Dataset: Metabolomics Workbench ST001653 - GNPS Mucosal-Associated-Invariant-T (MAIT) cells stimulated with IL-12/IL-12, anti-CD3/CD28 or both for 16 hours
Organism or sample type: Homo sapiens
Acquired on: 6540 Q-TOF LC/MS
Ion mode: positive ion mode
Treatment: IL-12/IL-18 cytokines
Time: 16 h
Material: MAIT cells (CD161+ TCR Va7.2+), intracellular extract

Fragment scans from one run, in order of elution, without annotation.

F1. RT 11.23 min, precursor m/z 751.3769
91.8947 (7%), 166.1559 (21%), 170.1525 (25%), 235.0133 (33%), 235.0547 (4%), 260.1203 (11%),
284.1837 (12%), 407.3964 (5%), 418.1968 (5%), 458.8907 (8%), 583.3829 (17%), 597.7562 (14%),
602.7300 (27%), 625.7908 (13%), 641.4119 (12%), 662.8513 (21%), 665.6143 (12%), 675.8727 (13%),
684.7931 (11%), 706.9706 (8%), 707.6716 (45%), 751.3734 (100%)

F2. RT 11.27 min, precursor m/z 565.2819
87.0530 (10%), 87.0706 (2%), 90.9763 (17%), 98.0326 (15%), 142.9487 (6%), 186.1740 (2%),
202.1040 (11%), 203.1138 (8%), 227.2053 (3%), 245.1441 (14%), 306.1648 (7%), 322.8957 (2%),
334.7241 (11%), 392.2432 (10%), 406.2918 (3%), 444.7236 (5%), 463.1939 (11%), 483.6863 (5%),
485.2814 (12%), 486.2944 (4%), 520.2661 (3%), 565.2829 (100%)

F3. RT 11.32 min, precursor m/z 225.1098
81.0683 (28%), 85.0254 (27%), 95.0510 (86%), 95.0850 (55%), 95.1332 (2%), 97.0627 (43%),
97.9362 (4%), 125.1061 (100%), 125.1534 (6%), 129.0906 (31%), 145.0522 (13%), 152.9036 (37%),
154.1667 (4%), 167.1611 (24%), 171.8572 (30%), 181.1215 (31%), 186.8831 (46%), 186.9433 (3%)

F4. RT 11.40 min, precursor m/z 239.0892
69.0700 (42%), 69.0851 (8%), 81.0678 (59%), 81.1117 (3%), 83.0484 (100%), 83.0947 (5%),
84.9605 (74%), 84.9940 (4%), 85.0054 (2%), 90.0630 (47%), 90.0894 (4%), 110.0567 (52%),
138.0601 (48%), 138.0882 (7%), 181.9094 (32%), 181.9335 (5%), 181.9723 (3%), 183.0491 (6%),
187.0512 (7%), 195.0317 (29%), 197.1963 (6%), 239.0882 (89%)

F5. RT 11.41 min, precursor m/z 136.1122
67.9350 (79%), 93.0503 (55%), 93.0725 (7%), 94.0767 (89%), 94.1263 (5%), 95.0075 (79%),
95.0493 (3%), 96.9397 (50%), 106.0640 (22%), 119.0318 (42%), 121.0889 (100%), 136.1101 (75%)

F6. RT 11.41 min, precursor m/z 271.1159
81.0684 (14%), 84.9607 (33%), 87.0283 (31%), 90.9765 (11%), 95.0841 (11%), 98.9648 (11%),
100.9673 (38%), 105.0856 (56%), 123.1143 (100%), 124.0778 (40%), 132.1009 (67%), 151.0199 (31%),
156.9802 (13%), 189.0837 (10%), 190.1559 (10%), 209.1273 (16%), 213.0042 (11%), 215.1239 (11%),
229.1183 (26%), 233.0701 (60%), 239.0818 (16%), 249.1206 (38%)

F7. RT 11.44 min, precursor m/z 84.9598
84.9585 (100%), 85.0052 (6%), 85.0117 (4%)

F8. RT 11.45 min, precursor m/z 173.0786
73.9441 (40%), 83.9256 (76%), 83.9596 (7%), 92.9024 (53%), 92.9382 (2%), 96.9623 (60%),
97.9617 (23%), 100.9341 (36%), 101.9394 (100%), 101.9732 (6%), 123.1159 (57%), 123.1379 (9%),
130.9448 (35%), 133.0772 (17%)

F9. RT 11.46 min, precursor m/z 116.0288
72.9852 (100%), 73.0137 (8%)

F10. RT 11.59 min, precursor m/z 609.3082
60.0430 (9%), 72.0817 (12%), 147.0751 (12%), 158.9654 (9%), 214.1650 (15%), 298.0972 (2%),
362.0251 (3%), 368.9915 (7%), 412.8559 (6%), 414.9773 (12%), 431.2111 (4%), 449.8881 (3%),
464.5146 (3%), 483.3931 (9%), 496.7712 (2%), 530.3898 (3%), 540.8370 (4%), 547.7939 (3%),
559.7890 (13%), 563.9549 (4%), 578.8995 (5%), 609.3054 (100%)

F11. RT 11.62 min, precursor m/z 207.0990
81.0691 (100%), 95.0502 (99%), 95.0872 (5%), 132.8846 (39%), 132.9152 (4%), 132.9430 (3%),
137.9598 (7%), 140.0612 (9%), 165.7989 (18%), 167.0341 (90%), 167.0803 (7%), 186.9174 (79%),
186.9560 (3%)

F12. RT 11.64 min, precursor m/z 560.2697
115.0379 (13%), 133.0840 (23%), 176.0883 (13%), 199.1084 (30%), 216.1227 (100%), 218.1279 (38%),
288.9231 (17%), 312.7134 (30%), 346.1511 (13%), 357.7202 (29%), 391.7405 (39%), 412.2634 (19%),
422.8294 (13%), 454.2088 (12%), 464.9601 (20%), 466.9110 (13%), 476.9449 (15%), 512.0389 (11%),
526.8025 (19%), 527.3109 (31%), 554.7947 (42%), 560.2667 (83%)

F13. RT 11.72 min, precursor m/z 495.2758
83.0706 (14%), 84.0792 (13%), 98.9172 (10%), 127.0947 (7%), 174.9456 (5%), 184.1676 (12%),
185.1727 (7%), 195.0388 (12%), 216.1224 (9%), 282.1646 (11%), 311.1915 (13%), 318.9082 (10%),
324.8296 (10%), 343.2249 (6%), 346.1512 (6%), 397.2098 (6%), 413.2600 (8%), 418.8022 (6%),
427.9635 (8%), 448.8048 (7%), 456.2585 (14%), 495.2771 (100%)

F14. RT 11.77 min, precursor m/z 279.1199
81.0687 (67%), 84.9600 (54%), 84.9772 (13%), 85.0030 (5%), 103.0756 (42%), 126.0543 (68%),
133.0353 (4%), 164.9283 (45%), 208.8751 (100%), 208.9054 (11%), 208.9350 (7%), 208.9599 (4%),
218.9012 (26%), 219.0467 (16%), 219.0726 (9%), 228.7484 (9%), 232.8710 (22%), 233.0702 (53%),
233.1153 (4%), 234.0741 (25%), 261.3053 (11%), 279.1212 (68%)

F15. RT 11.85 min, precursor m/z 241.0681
90.1193 (16%), 92.9647 (100%), 92.9970 (5%), 115.9574 (25%), 157.1952 (19%), 159.0745 (13%),
163.1116 (38%), 188.0791 (22%), 199.0676 (58%), 222.9175 (55%)

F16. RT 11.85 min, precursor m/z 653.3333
76.0582 (26%), 84.0795 (15%), 84.8659 (10%), 87.0988 (13%), 226.9498 (13%), 323.1333 (6%),
336.9586 (15%), 410.7471 (4%), 421.0218 (5%), 456.5053 (11%), 467.0580 (7%), 486.8365 (10%),
515.1072 (16%), 518.0200 (16%), 537.4765 (7%), 539.0962 (19%), 547.0359 (4%), 567.3511 (12%),
590.8120 (18%), 608.2463 (14%), 611.0316 (18%), 653.3324 (100%)

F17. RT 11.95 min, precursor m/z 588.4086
71.0687 (10%), 72.0811 (7%), 89.0571 (6%), 133.0826 (6%), 175.1026 (8%), 177.1091 (3%),
216.1199 (3%), 256.9257 (3%), 364.7549 (4%), 392.8704 (4%), 426.9159 (14%), 436.9023 (4%),
447.9578 (7%), 481.2256 (4%), 483.3030 (7%), 531.5197 (12%), 541.7765 (8%), 542.8992 (4%),
554.4312 (4%), 570.3932 (4%), 581.3723 (8%), 588.4075 (100%)

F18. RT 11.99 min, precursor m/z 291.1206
62.0604 (42%), 84.9607 (42%), 85.9966 (30%), 86.0380 (3%), 103.9827 (40%), 114.9441 (22%),
123.1179 (25%), 129.8775 (30%), 133.9287 (25%), 142.1191 (54%), 143.0916 (42%), 143.1425 (3%),
153.0400 (48%), 153.0925 (4%), 163.1063 (23%), 175.0511 (15%), 199.9928 (19%), 202.1060 (53%),
214.9162 (9%), 236.8939 (4%), 253.0893 (11%), 291.1182 (100%)

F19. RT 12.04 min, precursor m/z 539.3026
85.0854 (10%), 86.0966 (7%), 102.0894 (11%), 123.9400 (9%), 159.0879 (8%), 276.9209 (4%),
369.7484 (9%), 377.0591 (7%), 378.1211 (9%), 422.4213 (10%), 424.7133 (6%), 427.8444 (4%),
441.2829 (4%), 448.9246 (7%), 449.0953 (6%), 457.9103 (13%), 476.9867 (6%), 481.0013 (5%),
487.6706 (14%), 502.5700 (5%), 521.7505 (18%), 539.3004 (100%)

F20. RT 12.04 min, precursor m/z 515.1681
76.0375 (59%), 102.0940 (23%), 114.0354 (22%), 123.1160 (14%), 155.1011 (17%), 158.9050 (17%),
160.0416 (100%), 174.0570 (19%), 174.9960 (18%), 176.0705 (62%), 217.0574 (27%), 223.0261 (18%),
236.1078 (12%), 309.1233 (20%), 310.9711 (15%), 326.0664 (12%), 333.9217 (19%), 335.1025 (38%),
337.1090 (24%), 397.2574 (15%), 422.7935 (15%), 456.8009 (13%)

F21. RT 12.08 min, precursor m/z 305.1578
83.0475 (6%), 84.0796 (4%), 85.0279 (9%), 89.0581 (15%), 89.0878 (2%), 96.0775 (8%),
106.0356 (7%), 114.8400 (2%), 141.0996 (1%), 171.1103 (6%), 200.1221 (17%), 202.1024 (2%),
223.0710 (1%), 232.9843 (7%), 245.2582 (1%), 250.1127 (4%), 305.1562 (100%)

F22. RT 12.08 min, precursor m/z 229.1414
60.9735 (7%), 69.0701 (72%), 72.0817 (98%), 84.9571 (17%), 102.0898 (92%), 102.1336 (4%),
106.0873 (74%), 106.1345 (4%), 121.0986 (38%), 153.1257 (39%), 158.1055 (12%), 172.9335 (60%),
172.9666 (9%), 187.2142 (14%), 229.1397 (100%)

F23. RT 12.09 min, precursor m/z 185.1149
60.9361 (56%), 60.9762 (2%), 84.9600 (35%), 84.9892 (3%), 94.0729 (19%), 95.0839 (57%),
95.1085 (7%), 96.9608 (100%), 96.9997 (5%), 97.9925 (18%), 98.9591 (34%), 99.0477 (7%),
100.9648 (51%), 100.9971 (3%), 101.9684 (6%), 106.0961 (21%), 122.9693 (68%), 123.0228 (4%),
136.9821 (67%), 137.0535 (3%), 167.8930 (53%), 167.9340 (5%)

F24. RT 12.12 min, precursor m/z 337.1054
67.0145 (51%), 80.0226 (54%), 89.0590 (61%), 123.1138 (46%), 124.9020 (23%), 126.0523 (36%),
128.0505 (74%), 128.0704 (24%), 133.0081 (100%), 178.0439 (64%), 180.9772 (31%), 193.0802 (26%),
195.0964 (52%), 202.1078 (44%), 223.0406 (39%), 233.0652 (38%), 246.1332 (55%), 265.1373 (54%),
278.1481 (47%), 296.2289 (26%), 301.9244 (26%), 302.1962 (32%)

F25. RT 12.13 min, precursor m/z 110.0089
68.9830 (100%), 69.0196 (13%), 81.9355 (52%), 81.9551 (7%), 81.9758 (2%), 83.0480 (44%),
83.0820 (2%), 93.0469 (70%), 93.0893 (4%)

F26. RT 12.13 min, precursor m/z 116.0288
60.9858 (37%), 86.0163 (100%)

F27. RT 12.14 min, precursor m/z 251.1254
75.0426 (53%), 91.0553 (48%), 117.8878 (8%), 118.0915 (30%), 120.9631 (25%), 126.0514 (26%),
136.0627 (99%), 136.0984 (4%), 136.1227 (5%), 155.1740 (5%), 165.0509 (100%), 165.0834 (8%),
165.1102 (4%), 167.0633 (35%), 178.9066 (76%), 178.9636 (3%), 181.2350 (6%), 206.1155 (38%),
235.1301 (74%), 235.1459 (55%), 235.1973 (8%), 251.1227 (86%)

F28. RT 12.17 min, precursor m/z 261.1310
67.0522 (30%), 75.9056 (4%), 91.9181 (4%), 92.9780 (2%), 109.0317 (11%), 109.1370 (2%),
128.0517 (21%), 134.8633 (9%), 153.0189 (3%), 198.9888 (5%), 201.9341 (2%), 213.8928 (2%),
245.2933 (5%), 261.1313 (100%)

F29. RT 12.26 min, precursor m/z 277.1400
68.9999 (100%), 69.0222 (14%), 69.0359 (6%), 115.0043 (34%), 115.0265 (4%), 128.9461 (6%),
156.9344 (5%), 166.1225 (27%), 202.1042 (46%), 204.0434 (18%), 222.1057 (20%), 229.0716 (32%),
233.0695 (33%), 235.1192 (15%)

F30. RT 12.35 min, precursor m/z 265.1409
81.0699 (94%), 81.0931 (12%), 81.1096 (4%), 82.0727 (31%), 136.0613 (31%), 136.0788 (11%),
141.9806 (24%), 149.0281 (27%), 159.0886 (7%), 165.0890 (100%), 188.9038 (51%), 188.9569 (3%),
193.0916 (69%), 193.1201 (13%), 193.1670 (3%), 202.1064 (78%), 202.1462 (10%), 202.1774 (5%),
228.8340 (63%), 235.8603 (22%), 249.0472 (19%), 265.1375 (41%)

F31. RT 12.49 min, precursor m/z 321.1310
84.0789 (45%), 86.0590 (35%), 124.0740 (31%), 136.0621 (15%), 143.0959 (61%), 148.1093 (42%),
162.0095 (18%), 169.0959 (23%), 192.9329 (23%), 203.1068 (12%), 206.9063 (15%), 207.0940 (31%),
219.1395 (11%), 228.8218 (19%), 233.0669 (17%), 233.1163 (15%), 242.9160 (66%), 259.8844 (11%),
265.1172 (29%), 277.0928 (24%), 287.1841 (28%), 321.1346 (100%)

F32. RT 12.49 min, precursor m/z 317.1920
70.0640 (7%), 81.0713 (3%), 96.9200 (14%), 96.9724 (13%), 97.0099 (1%), 117.0719 (9%),
161.1565 (5%), 162.1069 (3%), 162.1820 (5%), 178.0735 (7%), 225.8336 (5%), 229.8580 (20%),
229.9193 (1%), 236.8437 (8%), 270.8571 (7%), 271.1746 (1%), 285.3223 (1%), 285.9985 (1%),
287.7428 (4%), 305.0571 (2%), 309.3436 (5%), 317.1924 (100%)

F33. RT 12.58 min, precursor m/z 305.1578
78.0548 (10%), 78.0707 (2%), 80.8708 (1%), 81.0686 (2%), 89.0574 (10%), 89.0949 (1%),
123.1139 (4%), 131.0258 (1%), 133.9663 (13%), 134.0162 (1%), 174.9589 (2%), 177.0584 (3%),
223.0703 (1%), 275.1267 (3%), 305.1560 (100%)

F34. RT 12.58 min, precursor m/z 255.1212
72.0804 (58%), 81.0677 (31%), 81.0744 (17%), 95.0835 (4%), 112.0734 (57%), 140.9169 (49%),
140.9516 (4%), 140.9671 (4%), 143.8882 (13%), 166.8946 (35%), 166.9199 (5%), 176.9064 (19%),
204.9065 (31%), 222.2592 (4%), 223.1324 (48%), 224.0979 (8%), 255.1198 (100%)

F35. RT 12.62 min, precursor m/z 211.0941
85.1021 (73%), 96.9311 (3%), 101.9380 (65%), 101.9579 (10%), 101.9755 (3%), 120.9509 (53%),
139.9773 (4%), 149.0437 (56%), 151.1079 (65%), 151.1539 (4%), 152.9781 (100%), 153.0478 (3%),
153.0929 (8%), 155.1406 (39%), 155.1687 (4%), 157.0775 (54%), 157.1168 (6%), 202.1028 (58%),
202.1418 (7%)

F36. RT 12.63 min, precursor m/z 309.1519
125.9847 (58%), 128.0514 (50%), 136.0629 (67%), 145.0483 (48%), 146.9067 (16%), 173.9548 (88%),
184.9323 (29%), 227.0553 (61%), 227.0900 (12%), 238.1389 (80%), 238.1780 (10%), 244.7654 (21%),
249.8341 (71%), 249.8648 (13%), 265.1378 (54%), 274.7620 (32%), 279.1154 (13%), 280.1161 (15%),
291.0415 (100%), 293.1689 (56%), 295.1104 (12%), 296.9927 (15%)

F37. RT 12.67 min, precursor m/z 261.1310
87.0627 (9%), 87.1160 (1%), 102.0906 (8%), 103.0516 (3%), 128.0038 (3%), 144.9137 (5%),
145.0509 (9%), 176.8808 (11%), 176.9341 (1%), 176.9479 (1%), 185.8541 (1%), 200.2001 (11%),
207.1091 (3%), 215.8681 (4%), 216.0371 (1%), 228.1254 (3%), 261.1305 (100%)

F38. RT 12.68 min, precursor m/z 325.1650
74.9291 (98%), 74.9516 (9%), 99.0422 (40%), 100.0751 (58%), 123.1146 (100%), 151.0226 (75%),
156.9696 (20%), 175.9061 (86%), 216.0178 (69%), 224.9509 (90%), 227.0611 (41%), 227.1279 (87%),
227.1602 (9%), 258.1696 (57%), 261.1412 (84%), 282.9911 (75%), 283.0411 (11%), 286.0093 (11%),
304.9853 (21%), 305.0885 (47%), 307.1861 (57%), 325.1606 (89%)

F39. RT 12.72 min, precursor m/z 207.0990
84.9587 (84%), 95.9131 (79%), 95.9406 (7%), 109.1024 (100%), 127.1235 (46%), 127.9527 (5%),
150.9178 (9%), 165.1112 (82%), 166.9018 (17%), 177.0627 (83%), 177.1091 (4%)

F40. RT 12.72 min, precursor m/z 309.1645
98.9750 (22%), 99.0029 (2%), 110.1071 (27%), 123.1172 (21%), 143.9856 (5%), 165.0758 (36%),
193.8281 (24%), 208.0466 (10%), 230.9093 (15%), 235.8740 (17%), 238.9426 (4%), 241.1482 (6%),
247.2021 (6%), 260.8643 (17%), 260.8895 (5%), 260.9100 (2%), 267.1827 (28%), 279.1555 (16%),
291.0808 (7%), 292.1585 (10%), 294.2782 (9%), 309.1680 (100%)

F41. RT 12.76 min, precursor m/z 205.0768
62.9755 (5%), 70.0641 (49%), 79.9804 (100%), 80.0314 (4%), 84.9599 (40%), 85.0487 (62%),
151.8255 (12%), 188.2139 (15%)

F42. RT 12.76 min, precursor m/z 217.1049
83.0608 (100%), 83.0781 (21%), 83.1071 (4%), 92.1084 (30%), 95.9847 (19%), 101.0615 (48%),
153.0204 (39%), 155.0682 (50%), 156.1724 (4%), 170.9827 (27%), 173.0813 (51%), 200.2028 (34%),
200.2518 (3%), 217.1051 (98%)

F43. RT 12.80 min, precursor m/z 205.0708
73.0274 (42%), 84.9608 (100%), 84.9988 (8%), 105.0660 (48%), 105.0978 (5%), 130.8876 (47%)

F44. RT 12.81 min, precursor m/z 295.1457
72.9377 (34%), 119.0841 (87%), 119.1314 (4%), 149.0929 (50%), 149.1354 (4%), 151.1100 (36%),
151.1800 (12%), 154.0612 (36%), 155.8828 (12%), 195.0998 (100%), 195.1575 (5%), 195.1788 (7%),
213.9995 (6%), 233.9961 (51%), 234.0306 (6%), 237.1179 (9%), 239.1826 (30%), 245.1522 (8%),
250.7990 (5%), 265.1393 (36%), 266.2702 (4%), 277.1439 (25%)

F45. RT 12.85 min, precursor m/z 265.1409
67.0821 (6%), 84.0999 (8%), 91.0536 (14%), 114.8699 (9%), 117.0675 (4%), 136.0751 (24%),
163.0432 (18%), 165.0245 (17%), 165.0479 (4%), 178.1077 (7%), 182.1456 (3%), 190.0914 (24%),
191.1088 (47%), 191.1896 (2%), 192.0999 (8%), 202.1078 (43%), 202.1764 (3%), 251.1001 (3%),
256.7298 (6%), 256.7461 (4%), 265.1406 (100%)

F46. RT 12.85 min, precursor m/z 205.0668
66.9837 (34%), 84.9604 (100%), 84.9991 (5%), 93.9235 (4%), 102.9977 (12%), 104.0521 (10%),
111.0783 (32%), 121.0335 (42%), 121.0616 (4%), 124.0861 (5%), 124.9889 (68%), 125.0452 (4%),
135.9066 (5%), 151.0727 (52%), 151.1019 (6%), 156.9114 (14%), 156.9637 (2%), 172.9357 (12%)

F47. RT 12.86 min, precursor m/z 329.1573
81.0712 (100%), 97.9919 (91%), 98.0338 (7%), 105.0689 (30%), 115.0742 (84%), 117.0663 (60%),
123.0426 (41%), 138.0618 (25%), 145.0490 (32%), 165.0892 (75%), 195.0316 (26%), 197.0750 (39%),
202.1076 (96%), 203.8320 (17%), 205.1154 (21%), 259.1540 (14%), 268.9196 (54%), 271.1230 (62%),
273.0358 (51%), 288.8885 (47%), 295.0218 (12%), 329.1563 (58%)

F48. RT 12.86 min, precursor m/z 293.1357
70.9577 (13%), 84.9604 (12%), 121.9810 (6%), 143.0224 (3%), 160.0620 (4%), 175.1116 (22%),
201.8611 (11%), 204.0592 (18%), 209.0855 (25%), 209.1114 (5%), 210.8343 (17%), 218.9928 (20%),
253.7224 (15%), 257.1538 (20%), 260.8976 (4%), 263.1590 (11%), 267.0699 (15%), 267.0941 (5%),
267.9379 (6%), 275.8468 (7%), 278.2097 (15%), 293.1360 (100%)

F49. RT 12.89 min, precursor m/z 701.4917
158.9603 (3%), 207.0991 (5%), 207.1744 (2%), 227.1843 (2%), 246.1179 (4%), 278.8947 (3%),
372.8918 (4%), 450.8112 (2%), 451.0324 (4%), 476.7022 (4%), 521.0219 (2%), 538.6199 (3%),
588.7407 (6%), 598.5933 (3%), 599.7836 (4%), 609.8095 (4%), 616.9267 (3%), 648.1226 (8%),
648.8881 (4%), 658.2084 (2%), 684.8987 (3%), 701.4932 (100%)

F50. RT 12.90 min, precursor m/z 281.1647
109.0268 (15%), 123.0383 (31%), 137.0039 (21%), 165.0844 (100%), 165.1196 (9%), 169.0522 (11%),
174.8842 (54%), 174.9211 (9%), 174.9443 (4%), 201.9402 (54%), 202.0132 (3%), 203.1374 (16%),
204.9627 (15%), 238.1369 (48%), 238.2063 (4%), 239.1214 (28%), 249.9079 (17%), 256.2443 (6%),
265.0190 (41%), 266.1707 (44%), 274.8843 (67%), 274.9491 (3%)

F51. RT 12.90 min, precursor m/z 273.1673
90.9771 (46%), 91.0130 (3%), 111.9098 (17%), 125.8462 (10%), 131.0110 (59%), 158.0965 (20%),
158.8889 (50%), 158.9416 (4%), 158.9608 (6%), 182.1215 (11%), 186.2004 (5%), 186.8133 (4%),
205.0808 (26%), 229.0518 (32%), 229.0802 (7%), 232.8326 (9%), 232.8508 (4%), 234.0043 (4%),
273.1651 (100%)

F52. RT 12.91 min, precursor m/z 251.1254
60.0527 (58%), 80.9209 (16%), 84.9577 (68%), 85.0020 (4%), 95.9666 (70%), 111.0781 (29%),
129.0682 (64%), 129.0996 (5%), 145.0499 (100%), 148.0603 (50%), 211.0623 (81%), 211.1033 (5%),
248.1617 (42%), 251.1226 (44%)

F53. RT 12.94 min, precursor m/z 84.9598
66.8584 (74%), 68.7033 (100%)

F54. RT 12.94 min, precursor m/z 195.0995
76.0840 (21%), 81.0691 (64%), 81.0962 (8%), 82.9565 (56%), 86.9543 (95%), 90.0312 (100%),
112.9614 (35%), 156.8897 (26%)

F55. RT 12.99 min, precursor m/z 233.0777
84.9605 (70%), 88.0751 (57%), 88.0961 (4%), 89.0576 (95%), 103.9510 (33%), 109.0618 (72%),
109.0875 (9%), 117.0731 (69%), 130.9779 (55%), 131.0008 (7%), 160.0017 (44%), 187.1891 (11%),
216.1230 (100%)

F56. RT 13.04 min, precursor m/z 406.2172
73.0270 (5%), 86.0574 (2%), 89.0582 (9%), 90.9773 (14%), 123.0419 (7%), 123.1133 (6%),
133.0849 (2%), 186.8949 (4%), 202.1060 (20%), 239.0275 (2%), 263.1231 (2%), 296.9059 (5%),
300.8487 (3%), 321.1136 (12%), 333.1603 (2%), 334.8074 (4%), 341.0204 (2%), 352.8620 (2%),
377.1887 (8%), 389.1725 (3%), 389.1911 (2%), 406.2177 (100%)

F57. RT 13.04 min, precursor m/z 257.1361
114.0879 (31%), 127.9909 (78%), 128.0388 (6%), 156.1382 (10%), 173.8659 (16%), 207.1399 (100%),
207.2054 (4%), 253.7444 (5%)

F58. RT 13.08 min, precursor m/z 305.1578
84.9586 (7%), 102.0915 (19%), 136.9278 (15%), 139.0052 (8%), 157.8748 (16%), 184.1684 (3%),
199.1407 (4%), 222.9148 (16%), 227.0330 (13%), 227.1351 (12%), 239.9579 (19%), 243.1740 (12%),
244.2256 (21%), 246.8829 (16%), 258.0716 (24%), 258.1662 (12%), 258.1971 (2%), 289.1403 (17%),
290.1404 (6%), 305.1559 (100%)

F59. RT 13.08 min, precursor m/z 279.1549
89.0591 (24%), 96.9243 (9%), 117.0684 (36%), 117.0995 (3%), 137.0565 (70%), 137.1132 (3%),
147.9730 (35%), 172.9880 (5%), 174.8826 (29%), 175.8637 (56%), 189.1290 (34%), 198.9395 (22%),
211.9590 (13%), 214.0815 (55%), 214.1440 (4%), 223.2009 (4%), 229.2539 (5%), 235.0908 (13%),
241.1202 (10%), 261.1590 (25%), 266.1454 (20%), 279.1538 (100%)

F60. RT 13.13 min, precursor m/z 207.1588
80.9620 (87%), 83.0836 (100%), 83.1073 (15%), 89.0582 (81%), 89.0899 (4%), 95.0835 (65%),
95.1039 (13%), 124.9645 (45%), 126.9468 (41%), 133.0192 (23%), 190.0303 (27%), 207.1622 (94%)

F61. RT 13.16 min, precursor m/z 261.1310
97.0629 (9%), 127.9564 (1%), 133.9761 (12%), 134.0319 (1%), 151.9207 (6%), 165.0479 (11%),
165.0968 (1%), 182.8561 (17%), 182.9074 (1%), 189.0459 (18%), 189.1043 (1%), 193.1526 (2%),
198.9294 (6%), 198.9902 (1%), 215.7998 (4%), 261.1322 (100%)

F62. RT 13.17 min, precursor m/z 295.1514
81.0678 (22%), 90.9739 (7%), 91.0428 (6%), 97.0644 (100%), 102.0871 (37%), 106.0631 (7%),
124.0477 (44%), 156.8964 (63%), 161.0157 (40%), 168.8652 (34%), 181.0866 (28%), 193.0819 (17%),
195.1637 (17%), 202.1095 (48%), 204.0810 (60%), 210.8521 (49%), 219.1150 (53%), 239.0870 (35%),
239.1141 (11%), 248.8819 (18%), 264.1571 (40%), 295.1528 (76%)

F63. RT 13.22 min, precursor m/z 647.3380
72.0796 (24%), 80.9462 (16%), 90.9747 (14%), 136.0754 (12%), 202.1072 (6%), 215.2216 (7%),
216.1214 (46%), 221.1192 (6%), 238.9856 (11%), 238.9974 (5%), 289.2851 (6%), 298.1950 (28%),
298.8913 (6%), 341.3440 (5%), 485.2747 (20%), 503.3007 (13%), 580.8624 (11%), 590.0909 (9%),
600.5648 (5%), 601.3330 (13%), 603.1338 (5%), 647.3372 (100%)
